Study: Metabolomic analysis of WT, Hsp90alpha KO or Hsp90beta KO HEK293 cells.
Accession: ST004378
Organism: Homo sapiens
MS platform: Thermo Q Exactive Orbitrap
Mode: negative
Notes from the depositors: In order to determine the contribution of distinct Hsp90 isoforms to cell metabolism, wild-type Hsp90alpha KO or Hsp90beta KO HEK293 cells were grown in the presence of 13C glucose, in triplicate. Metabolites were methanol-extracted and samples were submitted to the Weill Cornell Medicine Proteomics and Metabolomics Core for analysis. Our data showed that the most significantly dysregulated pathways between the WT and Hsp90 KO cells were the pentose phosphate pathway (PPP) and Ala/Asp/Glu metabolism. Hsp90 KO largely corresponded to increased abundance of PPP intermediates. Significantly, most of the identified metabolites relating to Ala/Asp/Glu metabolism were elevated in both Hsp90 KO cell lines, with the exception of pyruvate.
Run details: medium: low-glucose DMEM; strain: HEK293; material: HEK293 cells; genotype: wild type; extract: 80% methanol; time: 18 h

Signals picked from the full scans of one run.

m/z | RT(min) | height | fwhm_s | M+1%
134.895 | 10.67 | 5.3e5 | 40 | -
312.132 | 10.67 | 4.1e5 | 14 | -
104.035 | 10.69 | 3.9e7 | 8 | 6
107.045 | 10.69 | 3.5e6 | 11 | -
140.012 | 10.69 | 1.9e6 | 12 | -
92.928 | 10.73 | 1.3e6 | 35 | -
343.091 | 10.73 | 6.4e5 | 17 | -
307.115 | 10.75 | 4.8e6 | 16 | 11
174.088 | 10.77 | 4.9e6 | 12 | 7
138.020 | 10.77 | 3.8e6 | 11 | -
305.045 | 10.77 | 3.3e6 | 24 | 10
276.085 | 10.77 | 2.6e6 | 10 | 2
98.967 | 10.77 | 1.7e6 | 39 | -
210.065 | 10.77 | 1.1e6 | 12 | 7
270.065 | 10.77 | 1.0e6 | 10 | 8
130.087 | 10.77 | 9.0e5 | 36 | -
231.099 | 10.77 | 5.2e5 | 13 | -
96.970 | 10.79 | 5.3e6 | 37 | -
131.083 | 10.79 | 1.2e6 | 12 | 6
242.097 | 10.80 | 6.0e6 | 8 | -
278.074 | 10.80 | 2.4e6 | 8 | -
236.078 | 10.80 | 2.3e6 | 8 | 10
272.054 | 10.80 | 8.1e5 | 8 | -
280.071 | 10.80 | 7.8e5 | 8 | -
118.042 | 10.80 | 6.3e5 | 10 | -
346.056 | 10.82 | 7.1e6 | 14 | 11
351.073 | 10.82 | 1.6e6 | 14 | 14
328.115 | 10.82 | 8.2e5 | 9 | 16
349.066 | 10.82 | 4.9e5 | 13 | -
272.108 | 10.82 | 4.9e5 | 13 | -
112.986 | 10.84 | 2.7e6 | 5 | -
292.080 | 10.84 | 6.2e5 | 12 | -
249.055 | 10.84 | 4.0e5 | 11 | -
130.087 | 10.88 | 1.0e6 | 7 | -
201.071 | 10.90 | 3.0e6 | 19 | -
75.009 | 10.90 | 6.7e5 | 58 | -
200.068 | 10.90 | 5.5e5 | 18 | -
437.078 | 10.92 | 1.1e6 | 14 | 14
620.150 | 10.92 | 8.1e5 | 13 | 19
584.170 | 10.92 | 6.6e5 | 12 | 18
254.012 | 10.92 | 5.2e5 | 16 | -
218.035 | 10.94 | 4.0e7 | 15 | 6
401.101 | 10.94 | 3.1e6 | 12 | 11
112.986 | 10.94 | 2.8e6 | 20 | -
78.959 | 10.94 | 8.1e5 | 9 | -
242.080 | 10.96 | 7.5e7 | 15 | 8
168.043 | 10.96 | 5.1e7 | 15 | 5
228.064 | 10.96 | 3.4e6 | 15 | 6
425.146 | 10.96 | 1.3e6 | 12 | 13
122.985 | 10.96 | 4.6e5 | 15 | -
129.056 | 10.98 | 9.1e5 | 210 | -
138.020 | 11.00 | 4.2e6 | 14 | -
154.027 | 11.02 | 2.1e6 | 15 | -
116.072 | 11.04 | 7.6e5 | 6 | -
306.091 | 11.04 | 7.3e5 | 16 | -
708.194 | 11.04 | 4.0e5 | 12 | 31
489.143 | 11.06 | 3.9e6 | 14 | 16
130.087 | 11.06 | 1.1e6 | 9 | -
74.025 | 11.06 | 8.2e5 | 33 | -
247.032 | 11.06 | 4.4e5 | 16 | -
525.119 | 11.06 | 4.1e5 | 12 | 21
306.076 | 11.08 | 1.7e8 | 15 | 11
306.062 | 11.12 | 1.2e6 | 12 | -
92.034 | 11.12 | 1.2e6 | 12 | -
272.089 | 11.12 | 1.0e6 | 16 | 11
796.240 | 11.12 | 9.7e5 | 13 | 31
149.056 | 11.12 | 5.5e5 | 4 | -
306.053 | 11.12 | 4.9e5 | 14 | -
78.959 | 11.12 | 4.0e5 | 5 | -
613.166 | 11.14 | 2.0e6 | 13 | 28
119.035 | 11.16 | 7.0e6 | 7 | -
76.521 | 11.16 | 4.8e5 | 14 | -
138.020 | 11.18 | 4.3e6 | 12 | -
147.049 | 11.20 | 2.4e7 | 5 | -
128.035 | 11.20 | 1.6e7 | 7 | -
146.039 | 11.20 | 1.5e6 | 8 | -
130.042 | 11.20 | 1.1e6 | 5 | -
146.037 | 11.20 | 4.8e5 | 7 | -
146.093 | 11.22 | 4.9e5 | 7 | -
329.112 | 11.24 | 3.1e6 | 15 | 13
146.040 | 11.24 | 2.4e6 | 6 | -
102.056 | 11.24 | 1.3e6 | 6 | -
150.059 | 11.26 | 2.1e6 | 13 | -
146.046 | 11.27 | 3.6e8 | 13 | 9
151.063 | 11.27 | 4.3e5 | 13 | -
128.035 | 11.29 | 1.9e7 | 17 | 8
147.043 | 11.29 | 1.4e6 | 13 | 20
293.099 | 11.29 | 7.6e5 | 14 | 23
89.024 | 11.31 | 3.9e6 | 21 | -
112.986 | 11.31 | 2.6e6 | 26 | -
88.040 | 11.31 | 1.0e6 | 8 | -
101.024 | 11.31 | 7.2e5 | 54 | -
314.119 | 11.31 | 4.5e5 | 11 | -
292.080 | 11.33 | 1.3e7 | 13 | 2
152.002 | 11.33 | 9.4e6 | 13 | 3
286.060 | 11.33 | 5.1e6 | 13 | 9
116.072 | 11.33 | 8.1e5 | 381 | -
599.167 | 11.33 | 8.0e5 | 15 | 18
291.077 | 11.33 | 7.8e5 | 14 | -
168.025 | 11.33 | 7.2e5 | 14 | -
